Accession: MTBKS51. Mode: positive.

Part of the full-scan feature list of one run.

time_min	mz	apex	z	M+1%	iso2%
0.70	146.167	1.7e2	-	-	-
0.72	110.004	7.5e2	-	-	-
0.72	223.992	3.7e2	-	-	-
0.72	112.009	2.8e2	-	-	-
0.72	111.013	2.7e2	-	-	-
0.72	200.976	2.6e2	-	-	-
0.72	198.945	2.0e2	1	18	-
0.72	182.966	2.0e2	-	-	-
0.72	128.023	1.9e2	-	-	-
0.72	151.038	1.4e2	-	-	-
0.72	225.992	1.3e2	-	-	-
0.72	224.994	1.3e2	-	-	-
0.72	125.989	1.3e2	-	-	-
0.72	263.938	1.2e2	1	23	65
0.74	131.132	2.4e2	-	-	-
0.74	114.105	2.3e2	-	-	-
0.76	320.870	7.8e2	-	-	-
0.78	886.554	4.3e2	-	-	-
0.78	1054.482	3.3e2	1	37	-
0.78	970.515	3.2e2	-	-	-
0.78	1228.372	1.7e2	-	-	-
0.79	290.849	3.0e3	-	-	-
0.79	206.884	1.8e3	-	-	-
0.79	542.739	1.4e3	1	8	53
0.79	292.851	1.1e3	-	-	-
0.79	458.776	1.0e3	-	-	-
0.79	718.626	6.7e2	-	-	-
0.79	800.590	6.0e2	-	-	-
0.79	634.662	5.5e2	-	-	-
0.79	548.702	5.2e2	-	-	-
0.79	460.776	5.1e2	-	-	-
0.79	802.591	5.1e2	-	-	-
0.79	884.553	4.7e2	-	-	-
0.79	806.552	4.0e2	-	-	-
0.79	1052.485	3.2e2	-	-	-
0.79	968.519	3.1e2	-	-	-
0.79	808.550	3.1e2	-	-	-
0.79	550.700	2.8e2	-	-	-
0.79	638.627	2.7e2	-	-	-
0.79	794.628	2.7e2	-	-	-
0.79	890.522	2.6e2	-	-	-
0.79	720.622	2.4e2	-	-	-
0.79	1058.448	2.2e2	-	-	-
0.79	374.815	2.0e2	-	-	-
0.79	546.737	1.9e2	-	-	-
0.79	291.857	1.6e2	-	-	-
0.79	810.549	1.3e2	-	-	-
0.80	122.925	1.1e3	-	-	-
0.80	208.888	6.3e2	-	-	-
0.80	124.926	2.2e2	-	-	-
0.80	628.702	1.7e2	-	-	-
0.80	966.531	1.5e2	-	-	-
0.80	1046.513	1.5e2	-	-	-
0.80	294.852	1.4e2	-	-	-
0.80	532.712	4.8e2	-	-	-
0.80	784.608	1.7e2	-	-	-
0.81	251.033	1.4e3	-	-	-
0.81	181.965	8.9e2	-	-	-
0.81	112.898	4.8e2	-	-	-
0.81	418.960	3.6e2	-	-	-
0.81	114.896	2.2e2	-	-	-
0.82	222.991	1.3e3	-	-	-
0.82	175.119	7.4e2	-	-	-
0.82	213.078	5.5e2	-	-	-
0.83	222.034	1.3e2	-	-	-
0.85	104.103	6.9e2	-	-	-
0.85	130.049	5.6e2	-	-	-
0.85	147.078	3.6e2	-	-	-
0.85	258.114	2.3e2	-	-	-
0.85	174.898	1.3e2	-	-	-
0.86	148.062	3.6e2	-	-	-
0.87	219.030	2.2e2	-	-	-
0.87	159.079	1.2e2	-	-	-
0.89	455.123	5.4e2	1	18	-
0.90	353.090	1.8e2	-	-	-
0.91	517.016	2.4e2	-	-	-
0.91	323.079	2.4e2	-	-	-
0.92	458.193	8.7e2	-	-	-
0.92	263.019	6.8e2	-	-	-
0.92	116.386	4.3e2	-	-	-
0.92	117.075	3.2e2	-	-	-
0.92	859.141	1.4e2	-	-	-
0.92	427.103	1.2e2	-	-	-
0.93	382.087	6.8e2	-	-	-
0.93	723.209	6.6e2	-	-	-
0.93	383.086	5.2e2	-	-	-
0.93	325.116	3.3e2	-	-	-
0.93	1065.333	3.3e2	-	-	-
0.93	490.184	2.2e2	-	-	-
0.93	256.085	2.1e2	-	-	-
0.93	279.053	2.0e2	-	-	-
0.93	127.042	1.7e2	-	-	-
0.93	620.244	1.7e2	-	-	-
0.93	441.108	1.6e2	-	-	-
0.93	448.174	1.5e2	-	-	-
0.93	360.152	1.2e2	-	-	-
0.93	476.169	1.2e2	-	-	-
0.94	543.140	5.9e2	1	26	-
0.94	664.129	3.8e2	-	-	-
0.94	261.041	2.1e2	-	-	-
